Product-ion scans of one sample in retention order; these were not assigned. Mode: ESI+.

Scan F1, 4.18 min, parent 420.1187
{"peaks": [[113.1025, 29], [191.1257, 22], [193.0476, 100], [201.0206, 20], [237.0768, 54], [298.0588, 20], [335.1536, 31], [359.0786, 48], [385.0926, 57], [401.2122, 22]]}

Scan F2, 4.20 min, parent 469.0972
{"peaks": [[89.0575, 92], [148.0610, 63], [179.0743, 62], [243.0537, 68], [263.1633, 53], [403.9932, 82], [423.2719, 100], [436.1830, 60], [437.2331, 80], [462.1625, 48]]}

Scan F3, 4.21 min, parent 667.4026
{"peaks": [[122.0681, 48], [155.1137, 52], [175.0926, 50], [221.1386, 86], [243.1504, 54], [388.2462, 47], [596.3122, 50], [622.0319, 100], [651.8248, 52], [664.4667, 61]]}

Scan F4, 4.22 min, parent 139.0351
{"peaks": [[95.0501, 24], [121.0301, 28], [139.0389, 100]]}

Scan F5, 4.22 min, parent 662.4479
{"peaks": [[89.0600, 100], [129.0668, 66], [166.0893, 70], [205.1368, 52], [265.1660, 57], [423.2851, 59], [475.3543, 72], [533.2126, 74], [584.9775, 68], [646.4493, 82]]}

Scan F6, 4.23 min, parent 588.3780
{"peaks": [[87.0430, 100], [101.0633, 34], [133.0865, 76], [177.1106, 62], [193.0464, 36], [199.1218, 48], [265.1653, 35], [302.1227, 39], [324.9911, 38], [586.4103, 35]]}

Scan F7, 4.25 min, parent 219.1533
{"peaks": [[127.1119, 69], [128.1134, 21], [136.9676, 9], [145.1199, 9], [181.9342, 9], [190.1360, 7], [201.1107, 10], [201.1469, 100], [202.1518, 28], [203.1566, 12]]}

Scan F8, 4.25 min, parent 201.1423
{"peaks": [[145.1207, 91], [165.0868, 82], [172.1024, 100], [176.9771, 68]]}

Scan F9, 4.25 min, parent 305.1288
{"peaks": [[109.1015, 72], [131.0003, 79], [151.0780, 100], [155.1048, 84], [177.0564, 100], [189.1280, 79], [254.1485, 70], [259.1291, 82], [295.8780, 74], [303.2454, 74]]}

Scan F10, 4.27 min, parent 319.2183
{"peaks": [[185.1333, 10], [193.1193, 12], [203.1835, 45], [204.1856, 11], [255.2025, 24], [273.2223, 100], [274.2239, 24], [277.1803, 17], [301.2200, 52], [302.2190, 13]]}

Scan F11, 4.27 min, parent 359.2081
{"peaks": [[121.0958, 37], [185.0989, 31], [203.1815, 60], [241.1533, 36], [273.2199, 73], [277.1750, 30], [301.2182, 66], [319.2269, 51], [341.2077, 100], [342.2096, 30]]}

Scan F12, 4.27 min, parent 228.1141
{"peaks": [[141.0914, 7], [165.0608, 7], [182.9626, 15], [192.1801, 11], [201.1376, 12], [228.1179, 100]]}

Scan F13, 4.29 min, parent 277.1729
{"peaks": [[109.0635, 15], [111.0810, 9], [121.1045, 15], [123.0773, 25], [139.1117, 11], [173.1275, 11], [213.1659, 35], [214.1621, 10], [231.1750, 100], [232.1781, 21]]}

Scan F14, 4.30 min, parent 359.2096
{"peaks": [[83.0188, 31], [163.0740, 70], [274.0748, 22], [299.1627, 100], [300.1606, 26], [317.1697, 34], [319.2292, 17], [321.0912, 20], [341.2038, 19], [357.1780, 28]]}

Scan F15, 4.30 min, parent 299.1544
{"peaks": [[175.1249, 17], [175.1512, 66], [239.1408, 56], [258.3039, 55], [262.1889, 54], [281.1872, 90], [297.1784, 100]]}

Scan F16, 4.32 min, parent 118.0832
{"peaks": [[118.0846, 100], [118.1238, 11]]}

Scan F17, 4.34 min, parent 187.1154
{"peaks": [[80.9474, 81], [100.9705, 100], [137.9590, 88], [145.1075, 92], [163.1153, 38], [163.9361, 87], [163.9982, 73], [168.0973, 81], [181.1266, 70]]}

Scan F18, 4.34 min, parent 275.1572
{"peaks": [[95.0834, 52], [121.1187, 62], [123.1296, 64], [148.0830, 80], [159.1202, 49], [161.0982, 70], [198.1258, 49], [229.1566, 100], [253.0001, 50], [255.1749, 59]]}

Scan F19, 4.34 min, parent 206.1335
{"peaks": [[82.0637, 28], [102.0576, 21], [103.0623, 35], [111.1158, 100], [165.1389, 78], [166.1411, 42], [170.1169, 58], [183.1492, 29], [188.1320, 60]]}

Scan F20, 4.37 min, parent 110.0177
{"peaks": [[99.0160, 100], [100.9440, 77]]}

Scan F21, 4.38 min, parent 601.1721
{"peaks": [[87.0450, 39], [133.0860, 100], [166.0908, 37], [201.1214, 42], [221.1405, 34], [260.9868, 32], [272.1464, 32], [287.1792, 37], [410.0560, 33], [598.4598, 43]]}

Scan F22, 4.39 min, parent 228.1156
{"peaks": [[142.0076, 13], [179.0709, 10], [187.1156, 18], [193.1564, 16], [209.1538, 13], [228.1191, 100]]}

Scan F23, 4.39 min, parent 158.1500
{"peaks": [[102.1097, 15], [117.9678, 16], [158.1536, 100]]}

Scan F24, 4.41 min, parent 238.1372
{"peaks": [[157.0378, 8], [162.0238, 10], [178.1215, 100], [179.1313, 6], [199.0359, 5], [213.9226, 6]]}

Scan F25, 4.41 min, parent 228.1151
{"peaks": [[95.0877, 13], [107.0908, 9], [187.1145, 7], [193.1579, 15], [228.1186, 100]]}

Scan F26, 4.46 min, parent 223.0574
{"peaks": [[113.9656, 6], [130.0502, 5], [191.0037, 9], [192.9998, 12], [199.9994, 6], [206.9426, 4], [207.0338, 100], [208.0343, 7], [209.0028, 4], [217.0713, 8]]}

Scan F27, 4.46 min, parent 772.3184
{"peaks": [[134.0936, 27], [237.0791, 29], [265.1734, 28], [323.7121, 29], [385.0976, 80], [386.0947, 56], [429.1226, 51], [755.3351, 40], [769.4996, 100], [770.4977, 98]]}

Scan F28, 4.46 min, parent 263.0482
{"peaks": [[115.0911, 12], [119.0836, 78], [199.2010, 49], [200.1548, 58], [207.0322, 82], [217.1595, 100]]}

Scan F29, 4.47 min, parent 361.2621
{"peaks": [[155.9892, 33], [177.0345, 25], [226.2198, 100], [227.2193, 46], [274.8946, 39], [286.2732, 27], [297.1262, 26], [341.2066, 29], [348.9973, 35], [359.2156, 49]]}

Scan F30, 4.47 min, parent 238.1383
{"peaks": [[137.1295, 11], [178.1236, 100], [191.1419, 6]]}

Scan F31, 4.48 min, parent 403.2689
{"peaks": [[226.2175, 13], [270.2422, 100], [271.2478, 15]]}

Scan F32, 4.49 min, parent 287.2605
{"peaks": [[226.2166, 100], [227.2188, 23], [270.2419, 16]]}

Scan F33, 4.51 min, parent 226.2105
{"peaks": [[184.2044, 100], [201.0787, 56], [207.0809, 67]]}

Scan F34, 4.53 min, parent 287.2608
{"peaks": [[226.2171, 100], [227.2192, 13], [270.2439, 14]]}

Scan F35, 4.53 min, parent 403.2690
{"peaks": [[118.0872, 4], [226.2158, 100], [227.2187, 14], [270.2424, 14], [271.2462, 5]]}

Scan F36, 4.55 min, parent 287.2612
{"peaks": [[88.0740, 12], [158.9948, 16], [220.9495, 13], [226.2147, 100], [227.2159, 28], [228.1913, 9], [242.0596, 13], [267.2515, 8], [270.2389, 11], [285.2813, 9]]}

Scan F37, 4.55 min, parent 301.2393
{"peaks": [[119.0807, 4], [131.9277, 3], [226.2170, 100], [227.2168, 20], [255.2118, 5], [266.2511, 6], [270.2504, 4], [284.2212, 19], [296.9462, 4]]}

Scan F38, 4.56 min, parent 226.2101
{"peaks": [[146.9671, 52], [165.9346, 95], [175.1470, 70], [186.9544, 41], [187.1201, 100]]}

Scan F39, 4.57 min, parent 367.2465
{"peaks": [[133.0821, 57], [142.0474, 100], [170.9950, 62], [184.9417, 64], [222.9046, 59], [264.1707, 69], [267.2709, 79], [275.1815, 64], [334.1167, 61], [365.1406, 61]]}

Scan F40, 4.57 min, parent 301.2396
{"peaks": [[171.1205, 29], [183.1728, 43], [206.1118, 23], [215.0603, 24], [226.2191, 100], [255.2113, 23], [257.2237, 22], [262.1357, 19], [266.2442, 49], [271.2435, 19]]}

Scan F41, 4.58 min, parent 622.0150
{"peaks": [[89.0607, 47], [133.0830, 58], [193.0491, 100], [237.0816, 75], [262.1111, 47], [273.1307, 46], [281.0990, 46], [457.2045, 57], [477.9817, 74], [620.4104, 52]]}

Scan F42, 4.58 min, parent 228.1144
{"peaks": [[177.3262, 27], [182.9926, 100], [204.9662, 64]]}

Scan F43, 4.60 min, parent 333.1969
{"peaks": [[164.0699, 57], [173.0936, 69], [183.1275, 72], [191.1495, 70], [211.1455, 70], [251.2415, 68], [269.1873, 99], [288.2019, 53], [289.2132, 100], [317.2073, 74]]}

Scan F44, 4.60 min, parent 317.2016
{"peaks": [[147.0798, 77], [163.1098, 20], [201.1708, 24], [217.1157, 19], [253.1895, 21], [255.2762, 22], [271.2047, 23], [272.2069, 23], [273.2165, 30], [315.1960, 100]]}

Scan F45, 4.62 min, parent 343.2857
{"peaks": [[226.2169, 9], [240.2315, 100], [241.2361, 14]]}

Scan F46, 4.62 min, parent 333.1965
{"peaks": [[119.0801, 35], [173.1296, 38], [179.1063, 56], [223.1513, 38], [227.1402, 45], [272.1834, 44], [287.0527, 43], [287.2009, 100], [315.1892, 65], [331.2177, 43]]}

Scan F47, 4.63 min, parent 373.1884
{"peaks": [[111.1186, 54], [155.0783, 48], [173.0792, 49], [214.1835, 59], [255.1033, 50], [277.1861, 59], [295.1175, 43], [307.1855, 52], [336.2181, 91], [371.2102, 100]]}

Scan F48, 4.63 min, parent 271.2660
{"peaks": [[121.0991, 5], [169.0872, 6], [183.1743, 17], [213.1226, 8], [237.1073, 4], [240.1978, 3], [240.2300, 100], [241.2348, 12], [254.2208, 7], [255.2522, 8]]}

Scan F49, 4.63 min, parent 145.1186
{"peaks": [[83.0444, 5], [89.0582, 15], [101.0626, 6], [103.0743, 13], [103.1116, 8], [104.0169, 8], [109.1024, 6], [145.1215, 100]]}

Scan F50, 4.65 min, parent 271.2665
{"peaks": [[99.0804, 16], [135.1155, 16], [157.0876, 13], [203.1416, 17], [213.1766, 18], [225.0979, 13], [240.2327, 100], [241.2366, 38], [248.1272, 14], [254.2469, 13]]}

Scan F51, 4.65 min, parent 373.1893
{"peaks": [[127.1084, 55], [235.0963, 59], [256.8332, 37], [269.1888, 56], [285.1743, 52], [297.2358, 59], [310.9829, 63], [315.1251, 55], [329.2098, 54], [371.2270, 100]]}

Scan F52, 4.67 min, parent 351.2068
{"peaks": [[107.0849, 20], [149.0965, 17], [167.1107, 44], [241.1910, 18], [243.2139, 25], [287.2002, 100], [289.2140, 49], [305.2128, 32], [333.2019, 84], [334.2077, 33]]}

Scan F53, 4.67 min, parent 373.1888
{"peaks": [[129.0488, 100], [135.1217, 68], [177.1223, 70], [254.2492, 56], [259.1239, 73], [371.2340, 53]]}

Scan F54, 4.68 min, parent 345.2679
{"peaks": [[151.9331, 12], [170.0514, 16], [226.2170, 100], [240.2319, 58], [284.2021, 13], [325.2412, 13], [327.1955, 10], [335.2142, 10], [343.3364, 25], [345.2722, 60]]}

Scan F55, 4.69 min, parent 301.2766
{"peaks": [[240.2314, 100], [241.2355, 16]]}

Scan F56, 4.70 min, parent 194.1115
{"peaks": [[84.0803, 74], [133.0845, 72], [135.0436, 81], [175.0388, 100]]}

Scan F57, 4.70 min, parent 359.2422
{"peaks": [[115.0854, 56], [116.0738, 31], [133.0970, 37], [159.0780, 12], [226.2162, 100], [270.2495, 12], [287.2711, 50], [297.2502, 59], [315.2623, 13], [357.2072, 28]]}

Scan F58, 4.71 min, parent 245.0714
{"peaks": [[160.0634, 97], [170.0680, 100], [174.1008, 72], [229.1031, 76], [242.7939, 41]]}

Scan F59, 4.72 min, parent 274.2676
{"peaks": [[82.0260, 61], [89.0574, 92], [105.0632, 30], [106.0850, 57], [107.0701, 88], [153.0873, 55], [191.1635, 100], [227.1441, 87], [230.2429, 58]]}

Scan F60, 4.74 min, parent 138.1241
{"peaks": [[96.0793, 27], [110.0937, 9], [121.0994, 12], [138.1276, 100]]}

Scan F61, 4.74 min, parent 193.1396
{"peaks": [[82.0572, 4], [82.0735, 6], [83.0725, 100], [84.0801, 21], [109.0761, 10], [124.0970, 8], [133.9636, 14], [138.1268, 32], [150.9358, 6]]}

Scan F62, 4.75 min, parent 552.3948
{"peaks": [[124.0820, 65], [146.0766, 50], [162.1151, 52], [206.0586, 100], [254.1090, 62], [264.0888, 53], [359.1833, 50], [379.1794, 52], [385.2084, 54], [476.3055, 64]]}

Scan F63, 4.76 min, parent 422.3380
{"peaks": [[83.0233, 32], [130.0854, 24], [185.1099, 32], [286.2686, 89], [291.1042, 31], [309.1043, 40], [330.3083, 50], [337.2211, 26], [404.1189, 31], [420.3718, 100]]}

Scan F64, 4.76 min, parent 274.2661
{"peaks": [[82.0268, 68], [105.0529, 40], [121.0280, 60], [187.1486, 69], [190.0616, 68], [212.2364, 100], [213.2387, 20], [215.1238, 52]]}

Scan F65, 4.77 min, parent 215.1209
{"peaks": [[105.0520, 12], [189.1057, 100], [191.9595, 73]]}

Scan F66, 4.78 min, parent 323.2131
{"peaks": [[162.1303, 8], [173.1308, 43], [201.0504, 7], [225.1536, 10], [242.1964, 7], [259.2066, 100], [260.2115, 25], [277.2168, 39], [287.2032, 20], [305.2171, 37]]}

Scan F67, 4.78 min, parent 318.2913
{"peaks": [[109.1012, 34], [193.1216, 22], [199.1456, 9], [212.2342, 89], [245.2278, 14], [255.2112, 40], [256.2134, 22], [273.2216, 100], [301.2150, 74], [302.2217, 12]]}

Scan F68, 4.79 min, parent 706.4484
{"peaks": [[88.0251, 26], [133.0842, 23], [190.1175, 31], [193.0486, 25], [194.0489, 33], [287.1455, 46], [385.0944, 26], [429.1242, 33], [490.3961, 22], [648.4657, 100]]}

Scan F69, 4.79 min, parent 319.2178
{"peaks": [[193.1216, 15], [199.1437, 14], [212.2356, 17], [217.1591, 14], [255.2100, 49], [263.1666, 19], [273.2217, 100], [274.2285, 19], [301.2157, 80], [302.2194, 19]]}

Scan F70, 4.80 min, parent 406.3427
{"peaks": [[101.0590, 44], [116.1047, 44], [171.0665, 40], [215.1399, 51], [256.2631, 89], [300.2865, 59], [318.2710, 42], [345.1972, 100], [346.2028, 54], [386.2333, 42]]}

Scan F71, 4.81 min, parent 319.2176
{"peaks": [[95.0848, 9], [147.1132, 8], [151.1127, 10], [193.1245, 24], [212.2359, 9], [255.2061, 31], [256.2101, 19], [273.2206, 100], [274.2249, 31], [301.2170, 67]]}

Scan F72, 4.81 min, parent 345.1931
{"peaks": [[141.0741, 15], [223.1435, 14], [226.2162, 100], [226.2850, 18], [227.2171, 21], [228.2212, 14], [251.1780, 12], [300.2643, 15], [343.2153, 31], [343.2549, 19]]}

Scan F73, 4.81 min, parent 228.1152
{"peaks": [[145.9293, 96], [158.0655, 93], [159.1143, 67], [166.9226, 94], [185.9835, 78], [204.9631, 79], [211.1337, 100]]}

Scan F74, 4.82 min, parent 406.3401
{"peaks": [[131.0228, 45], [133.0838, 44], [147.0605, 51], [177.1118, 69], [256.2690, 100], [263.1721, 37], [272.0797, 38], [371.2937, 36], [388.2086, 46], [404.3066, 36]]}

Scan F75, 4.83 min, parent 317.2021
{"peaks": [[211.1462, 39], [215.1414, 64], [216.1419, 47], [253.1934, 52], [255.2129, 46], [271.2073, 100], [272.2048, 46], [273.2225, 40], [280.2611, 87], [299.2026, 36]]}

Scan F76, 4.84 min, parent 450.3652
{"peaks": [[193.0451, 17], [256.2635, 100], [257.2696, 21], [283.2081, 14], [300.2867, 59], [330.7178, 18], [389.3404, 24], [414.2989, 36], [432.3082, 16], [433.3085, 17]]}

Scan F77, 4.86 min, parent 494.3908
{"peaks": [[177.1084, 15], [256.2617, 70], [300.2881, 100], [301.2914, 41], [325.1523, 17], [344.3141, 38], [388.3449, 32], [418.7656, 17], [432.3737, 35], [433.3650, 24]]}

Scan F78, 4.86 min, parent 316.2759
{"peaks": [[153.0841, 26], [173.1296, 29], [250.2533, 61], [253.1903, 29], [254.2108, 44], [270.1864, 29], [271.2040, 100], [280.2600, 53], [281.2612, 28], [299.1630, 27]]}

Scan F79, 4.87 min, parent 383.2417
{"peaks": [[158.0435, 100], [167.0703, 35], [177.1142, 39], [220.1551, 28], [226.2183, 31], [300.2011, 39], [319.2357, 29], [324.2339, 86], [325.2680, 30], [339.2413, 37]]}

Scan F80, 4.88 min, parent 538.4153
{"peaks": [[133.0878, 16], [256.2590, 14], [283.1233, 13], [300.2905, 17], [301.2838, 14], [385.0902, 14], [388.3428, 100], [389.3531, 19], [432.3700, 14], [476.3950, 36]]}

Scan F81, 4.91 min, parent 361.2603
{"peaks": [[115.0832, 3], [212.2396, 9], [213.2315, 3], [226.2157, 100], [226.2540, 3], [227.2168, 9], [359.2256, 3], [361.2653, 10]]}

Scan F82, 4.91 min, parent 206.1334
{"peaks": [[76.0751, 8], [102.0562, 6], [113.9673, 8], [188.1278, 11], [206.1364, 100]]}

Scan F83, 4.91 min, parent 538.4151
{"peaks": [[133.0851, 66], [197.0793, 51], [219.1152, 56], [228.1172, 50], [256.2733, 49], [269.1621, 45], [270.2345, 52], [300.2936, 51], [388.3400, 100], [432.3710, 43]]}

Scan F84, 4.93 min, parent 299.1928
{"peaks": [[134.1017, 12], [145.0995, 100], [159.1176, 13], [169.0998, 24], [171.1368, 12], [197.1293, 38], [253.1948, 12], [257.2751, 12], [284.1806, 13], [297.1823, 19]]}

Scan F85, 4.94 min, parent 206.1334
{"peaks": [[102.0611, 48], [143.0669, 46], [170.1186, 100], [171.1181, 49], [188.1250, 36], [202.0736, 14]]}

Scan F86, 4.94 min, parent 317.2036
{"peaks": [[95.0825, 36], [158.0216, 41], [193.1131, 30], [225.1592, 22], [243.2151, 34], [260.0564, 24], [271.2060, 100], [273.2167, 23], [279.0944, 29], [317.2017, 67]]}

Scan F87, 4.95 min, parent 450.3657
{"peaks": [[99.0799, 3], [133.0865, 5], [212.2097, 5], [212.2363, 100], [213.2387, 22], [214.2459, 3], [254.2423, 5], [255.2490, 4], [256.2675, 9], [356.7332, 5]]}

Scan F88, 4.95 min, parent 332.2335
{"peaks": [[76.0727, 10], [170.1139, 6], [181.1183, 7], [188.0880, 5], [188.1279, 100], [189.1379, 7], [189.1582, 5], [203.1017, 5], [206.1410, 23], [289.2095, 5]]}

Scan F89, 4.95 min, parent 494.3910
{"peaks": [[131.1028, 5], [133.0873, 5], [191.0616, 5], [212.2365, 100], [214.2395, 5], [228.1108, 5], [254.2494, 8], [260.7207, 7], [301.7138, 6], [311.2025, 5]]}

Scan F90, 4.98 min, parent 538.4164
{"peaks": [[87.0798, 20], [133.0866, 48], [168.0779, 17], [184.1730, 21], [212.2364, 100], [213.2389, 45], [311.1326, 17], [328.9950, 19], [393.2097, 22], [536.2655, 18]]}

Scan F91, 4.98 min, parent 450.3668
{"peaks": [[85.0610, 37], [109.1020, 43], [191.1694, 42], [212.2323, 100], [213.2289, 42], [363.2576, 47], [369.6836, 46], [406.2612, 40], [407.3273, 38], [421.8340, 37]]}

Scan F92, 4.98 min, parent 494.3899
{"peaks": [[133.0907, 68], [212.2327, 100], [280.1303, 62], [283.1508, 69], [308.1271, 69], [341.2196, 89], [344.3244, 60], [418.9127, 63], [448.3228, 60], [492.3862, 83]]}

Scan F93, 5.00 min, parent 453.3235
{"peaks": [[135.1146, 31], [159.1155, 29], [189.1629, 29], [201.1643, 89], [219.1732, 99], [235.1741, 28], [247.1663, 24], [407.3248, 100], [408.3364, 31], [435.3279, 35]]}

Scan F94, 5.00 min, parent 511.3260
{"peaks": [[230.8850, 67], [233.0893, 95], [256.1733, 67], [337.0763, 76], [349.2293, 81], [394.2772, 63], [483.6729, 85], [508.4174, 89], [508.8651, 100], [509.3197, 85]]}

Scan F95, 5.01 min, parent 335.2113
{"peaks": [[135.1165, 37], [173.1255, 29], [187.1468, 26], [201.1701, 47], [219.1343, 34], [243.2085, 31], [271.2017, 71], [289.2147, 73], [317.2107, 100], [318.2220, 52]]}

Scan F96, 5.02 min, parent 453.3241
{"peaks": [[159.1176, 30], [175.1496, 48], [187.1477, 48], [201.1622, 100], [219.1748, 43], [233.1897, 27], [247.1677, 51], [407.3325, 67], [408.3247, 27], [435.3217, 31]]}

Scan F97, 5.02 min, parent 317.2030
{"peaks": [[111.1226, 20], [156.0923, 19], [157.1087, 18], [173.1303, 29], [201.1690, 18], [245.2257, 26], [254.1978, 20], [271.2073, 100], [272.2058, 17], [315.1901, 17]]}

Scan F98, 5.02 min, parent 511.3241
{"peaks": [[218.0900, 94], [231.2512, 100], [303.8676, 75], [402.3233, 83], [410.9903, 75], [450.1870, 72], [453.3332, 80], [477.3602, 73], [495.2831, 74], [509.3510, 81]]}

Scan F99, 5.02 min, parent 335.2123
{"peaks": [[167.9931, 11], [173.1295, 9], [187.1559, 9], [271.2072, 15], [289.2197, 12], [313.0471, 9], [317.2117, 100], [317.2458, 25], [318.2177, 32], [335.2149, 28]]}

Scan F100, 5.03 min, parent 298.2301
{"peaks": [[93.0726, 43], [165.9705, 37], [239.2294, 41], [255.1627, 35], [257.2397, 35], [263.2277, 100], [265.1771, 30], [279.1796, 36], [279.2414, 39], [296.1685, 31]]}

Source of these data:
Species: Homo sapiens
MS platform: maXis
Preparation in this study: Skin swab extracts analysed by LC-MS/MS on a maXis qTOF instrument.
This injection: material: skin swab extract
Title: skin swabs
